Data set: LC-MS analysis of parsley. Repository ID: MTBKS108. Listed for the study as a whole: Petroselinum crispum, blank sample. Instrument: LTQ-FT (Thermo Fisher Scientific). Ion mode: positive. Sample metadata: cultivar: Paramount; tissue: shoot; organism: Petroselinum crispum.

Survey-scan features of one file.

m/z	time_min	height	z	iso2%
394.8880	75.16	5.6e4	-	-
552.8298	75.16	3.8e4	-	-
622.6335	75.16	3.8e4	-	-
1120.6093	75.18	1.2e5	-	-
599.6363	75.18	8.9e4	-	-
502.5819	75.18	7.5e4	-	-
575.1809	75.18	6.6e4	-	-
1105.6518	75.18	6.5e4	-	-
483.0735	75.18	6.3e4	-	-
478.6096	75.18	5.9e4	-	-
893.2338	75.18	5.5e4	-	-
368.5615	75.18	4.9e4	-	-
253.0858	75.18	4.5e4	-	-
327.6504	75.18	3.7e4	-	-
289.0960	75.21	1.0e5	-	-
1105.6801	75.21	8.0e4	-	-
490.1333	75.21	7.0e4	2	-
651.1550	75.21	5.9e4	-	-
564.7218	75.21	5.0e4	-	-
480.8122	75.21	4.3e4	-	-
449.3799	75.21	3.7e4	-	-
573.1610	75.23	1.2e5	1	-
469.6201	75.23	1.1e5	2	-
481.1339	75.23	1.1e5	-	-
502.6043	75.23	1.0e5	-	-
610.5652	75.23	9.5e4	-	-
1382.1002	75.23	9.4e4	-	-
859.2595	75.23	9.3e4	1	-
845.0793	75.23	7.7e4	-	-
613.6922	75.23	7.7e4	-	-
846.0737	75.23	7.5e4	-	-
483.7236	75.23	7.2e4	-	-
1162.3707	75.23	7.1e4	1	-
480.4909	75.23	6.8e4	-	-
287.0830	75.23	5.7e4	-	-
840.1415	75.23	5.1e4	-	-
751.7743	75.23	4.7e4	-	-
517.5926	75.23	4.0e4	-	-
517.3443	75.23	4.0e4	-	-
448.2594	75.23	4.0e4	-	-
1118.8655	75.23	3.8e4	-	-
564.2786	75.23	3.7e4	-	-
561.1955	75.26	1.3e5	-	-
959.6756	75.26	1.3e5	-	-
677.0241	75.26	1.3e5	-	-
560.3208	75.26	1.3e5	-	-
614.3147	75.26	1.3e5	-	-
675.7514	75.26	1.2e5	-	-
747.0873	75.26	1.2e5	-	-
502.5974	75.26	1.2e5	-	-
552.8890	75.26	1.1e5	-	-
518.4635	75.26	1.1e5	-	-
847.0704	75.26	1.0e5	-	-
691.0991	75.26	9.6e4	-	-
563.8360	75.26	8.6e4	-	-
518.0898	75.26	8.4e4	-	-
839.1612	75.26	8.0e4	-	-
518.8376	75.26	8.0e4	-	-
595.1571	75.26	7.6e4	1	-
520.7165	75.26	7.4e4	-	-
244.0592	75.26	6.8e4	-	-
479.8495	75.26	6.5e4	-	-
394.9023	75.26	6.2e4	-	-
519.5875	75.26	6.2e4	2	-
204.0364	75.26	5.9e4	-	-
560.7578	75.26	5.6e4	-	-
460.7181	75.26	5.5e4	-	-
743.1754	75.26	5.2e4	2	-
561.6339	75.26	5.2e4	-	-
480.1701	75.26	5.1e4	-	-
1129.4112	75.26	5.1e4	-	-
960.9577	75.26	4.9e4	-	-
599.1370	75.26	4.6e4	-	-
879.7359	75.26	4.3e4	-	-
479.5919	75.26	4.1e4	-	-
539.6006	75.26	3.8e4	-	-
540.1464	75.26	3.8e4	-	-
244.0605	75.29	1.4e5	-	-
590.2018	75.29	1.1e5	1	-
736.6960	75.29	1.1e5	-	-
1382.0814	75.29	1.0e5	-	-
789.7831	75.29	1.0e5	-	-
1343.8778	75.29	7.5e4	-	-
673.1004	75.29	7.5e4	-	-
1348.9177	75.29	7.4e4	-	-
966.1232	75.29	7.1e4	-	-
921.4077	75.29	6.9e4	-	-
615.7945	75.29	6.9e4	-	-
1354.0023	75.29	6.6e4	-	-
611.1315	75.29	5.7e4	-	-
516.2298	75.29	5.3e4	-	-
450.5061	75.29	5.3e4	-	-
368.5764	75.29	5.2e4	-	-
555.1648	75.29	4.9e4	-	-
963.5339	75.29	4.7e4	-	-
957.1196	75.29	4.4e4	-	-
286.0833	75.29	3.8e4	-	-
499.1198	75.29	3.8e4	-	-
552.8374	75.32	1.3e5	-	-
584.1603	75.32	9.5e4	2	-
